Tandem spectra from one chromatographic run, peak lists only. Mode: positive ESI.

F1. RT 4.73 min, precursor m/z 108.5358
96.016	267
97.026	263
97.514	263
98.514	999
100.279	77

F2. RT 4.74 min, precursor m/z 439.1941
115.106	89
131.067	105
180.946	94
239.978	51
248.995	57
256.870	64
264.933	58
268.839	67
270.066	10
289.858	81
297.900	62
317.109	100
360.800	112
385.141	67
395.897	74
435.530	46
435.895	55
439.194	999

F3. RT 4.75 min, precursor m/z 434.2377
111.041	414
140.126	252
151.070	414
155.070	503
155.099	296
173.079	511
183.102	340
217.103	377
228.133	681
258.168	289
262.985	318
307.933	192
313.171	392
314.202	259
316.897	281
343.017	385
386.918	207
399.139	326
417.207	999
417.825	104
417.967	237
418.218	348
419.920	155

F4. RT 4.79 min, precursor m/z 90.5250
88.023	999

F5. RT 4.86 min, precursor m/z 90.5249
79.025	356
79.320	146
88.024	999
90.522	298

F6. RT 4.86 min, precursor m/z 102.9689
79.016	469
80.037	231
84.960	353
87.943	415
88.022	999
91.024	421
97.027	374

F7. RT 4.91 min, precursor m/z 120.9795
84.959	999
102.015	811
111.043	740

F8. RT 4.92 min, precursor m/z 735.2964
244.924	305
338.232	440
352.977	415
355.735	51
380.850	406
390.897	347
408.852	491
432.899	372
456.966	330
471.118	356
489.864	245
523.041	296
549.728	381
550.801	525
570.741	262
579.054	550
590.828	169
641.108	229
643.834	229
644.742	313
667.785	152
671.267	347
672.391	279
673.293	288
677.012	305
686.886	466
688.732	212
697.818	449
704.915	390
709.509	51
714.299	296
725.291	152
735.292	999

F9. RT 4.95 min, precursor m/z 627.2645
90.972	216
109.012	25
154.092	196
176.980	204
204.975	183
335.693	108
344.889	179
385.129	100
385.238	58
406.861	25
424.924	166
453.069	92
460.508	75
467.888	125
474.810	121
479.248	129
512.096	166
515.079	75
521.033	92
522.086	258
524.779	171
532.912	62
578.982	129
611.961	208
612.654	154
627.265	999

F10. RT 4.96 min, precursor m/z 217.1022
90.980	794
94.984	77
110.898	77
125.094	999
159.007	666
196.044	627

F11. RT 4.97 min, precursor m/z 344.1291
105.033	148
113.063	163
145.028	168
155.071	372
156.072	180
163.070	145
173.083	192
181.047	165
183.164	73
185.019	136
192.092	215
214.096	177
216.924	136
222.111	78
236.089	136
251.070	238
252.077	285
256.058	171
258.095	174
261.141	90
273.061	206
281.108	171
291.080	113
293.095	160
299.088	151
300.916	90
303.197	189
304.184	151
317.075	116
317.085	73
317.096	145
322.115	195
322.652	197
326.013	93
342.273	238
344.126	999

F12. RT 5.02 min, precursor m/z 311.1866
108.929	52
125.019	431
155.037	500
156.063	370
237.113	999
255.121	723
255.178	577
255.267	112
256.122	474
268.159	620
271.146	250
283.818	362
293.189	853
300.069	258

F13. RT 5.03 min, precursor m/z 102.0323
79.021	414
88.022	569
89.023	211
97.026	999
100.029	447

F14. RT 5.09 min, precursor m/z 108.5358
87.008	527
96.008	591
96.117	304
98.512	999
99.526	96
108.537	440

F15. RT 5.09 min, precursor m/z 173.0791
113.944	380
114.093	306
135.004	240
145.095	393
173.079	999

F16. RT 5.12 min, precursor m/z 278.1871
80.950	695
90.977	999
91.054	746
158.962	392
163.148	404
190.075	518
191.088	657
192.092	518
203.087	834
233.120	657
234.071	506
242.897	569
245.908	455
249.224	632
249.246	240
269.936	670

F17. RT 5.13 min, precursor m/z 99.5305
88.021	999
88.998	716

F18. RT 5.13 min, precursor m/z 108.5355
98.512	999
100.774	121
101.007	99

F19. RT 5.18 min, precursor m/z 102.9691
79.012	999
84.962	329
88.022	632
91.031	607
97.031	746
99.902	329

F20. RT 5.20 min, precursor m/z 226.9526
80.947	370
90.976	999
106.084	481
128.110	481
145.946	546
191.140	472

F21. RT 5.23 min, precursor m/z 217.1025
132.991	233
155.047	44
170.986	226
199.025	372
217.099	999

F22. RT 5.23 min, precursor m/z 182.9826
85.109	333
97.968	416
141.962	611
156.138	462
159.970	999

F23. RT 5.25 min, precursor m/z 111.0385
79.019	604
88.027	999
91.027	161
97.026	371
99.013	772
100.029	353
102.032	389

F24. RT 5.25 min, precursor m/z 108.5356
85.879	560
87.003	999
88.024	767
96.012	707
97.999	426

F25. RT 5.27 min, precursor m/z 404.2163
83.053	444
135.004	285
171.140	309
175.012	491
231.076	373
250.940	349
275.074	357
298.937	262
331.135	484
332.138	587
332.220	523
337.874	48
345.292	341
347.049	143
374.891	468
387.186	999
387.235	301
387.967	206
388.194	642

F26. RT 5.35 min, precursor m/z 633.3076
101.061	382
111.036	601
173.075	375
198.859	320
208.006	398
217.111	429
226.945	336
235.945	539
244.855	289
245.139	351
303.013	421
312.186	273
325.156	429
345.152	406
369.204	304
372.854	375
377.169	320
382.850	328
407.860	250
408.980	304
410.820	437
413.819	211
414.964	375
437.196	336
438.846	219
447.812	328
468.791	226
481.195	297
490.343	312
503.794	258
522.150	382
589.259	203
591.118	304
604.338	484
629.413	211
633.305	999

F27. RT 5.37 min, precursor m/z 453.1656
144.031	27
156.068	195
160.812	27
170.098	155
213.010	124
218.925	168
222.199	376
265.104	106
266.864	164
279.095	199
314.995	199
331.213	190
332.230	195
336.979	110
345.074	181
348.936	172
360.867	155
389.114	137
399.055	146
447.450	62
450.246	208
451.356	212
453.171	999

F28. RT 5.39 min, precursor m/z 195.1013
95.051	512
121.032	333
135.045	999
144.994	300
149.059	447
158.964	366
167.068	495
168.074	747
173.059	439
177.097	495
179.105	300

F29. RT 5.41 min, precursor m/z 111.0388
79.018	840
86.999	999
97.029	941
109.037	825

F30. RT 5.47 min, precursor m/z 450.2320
101.063	492
111.047	371
128.071	454
155.073	991
173.077	787
198.159	507
199.098	424
217.107	689
236.080	340
251.074	787
252.081	416
263.127	416
273.071	379
274.073	469
278.859	469
280.105	424
289.681	620
291.071	553
316.164	628
320.886	318
335.048	522
337.118	431
345.148	439
358.154	401
361.119	999
362.849	424
366.144	500
383.251	325
389.185	310
402.191	515
420.947	333
422.257	484
430.673	371
444.205	507
444.243	416
444.696	477

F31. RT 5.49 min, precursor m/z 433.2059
111.039	400
111.081	489
112.046	331
119.085	110
121.151	496
155.067	503
155.094	152
158.965	413
173.082	999
175.890	172
197.019	469
200.100	234
208.105	565
217.106	351
218.123	214
261.129	324
261.173	338
265.114	193
285.132	372
293.211	289
316.154	937
345.976	462
371.174	172
374.002	227
389.166	400
389.193	296
389.385	303
390.174	310
391.872	324
399.222	269
402.175	331
416.205	338
424.196	248
425.199	365
430.879	386
433.205	420

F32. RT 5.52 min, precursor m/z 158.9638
87.047	370
90.975	999
101.065	384

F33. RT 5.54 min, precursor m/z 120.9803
84.957	268
88.024	520
97.036	617
102.973	999
106.035	601
111.016	455

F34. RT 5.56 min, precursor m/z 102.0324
79.015	951
84.953	854
88.016	644
97.031	886
100.035	999

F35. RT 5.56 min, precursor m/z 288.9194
90.988	999
96.078	472
132.981	263
151.111	263
171.806	109
187.015	372
189.125	409
220.939	445
222.929	263
244.066	572
266.855	263
274.999	454

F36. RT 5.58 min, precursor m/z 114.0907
94.045	184
114.090	999

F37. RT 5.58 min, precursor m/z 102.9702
77.970	506
79.019	324
82.016	528
88.021	999
97.028	436

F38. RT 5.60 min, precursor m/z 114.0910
82.539	231
114.091	999

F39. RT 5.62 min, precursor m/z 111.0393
88.023	859
96.012	999
97.029	689
99.013	647
108.016	844
111.043	689

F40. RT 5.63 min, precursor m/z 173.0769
114.093	999
153.972	250
173.080	473

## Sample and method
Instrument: maXis
Run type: blank
Method: C18 positive ESI, maXis Q-TOF
Project: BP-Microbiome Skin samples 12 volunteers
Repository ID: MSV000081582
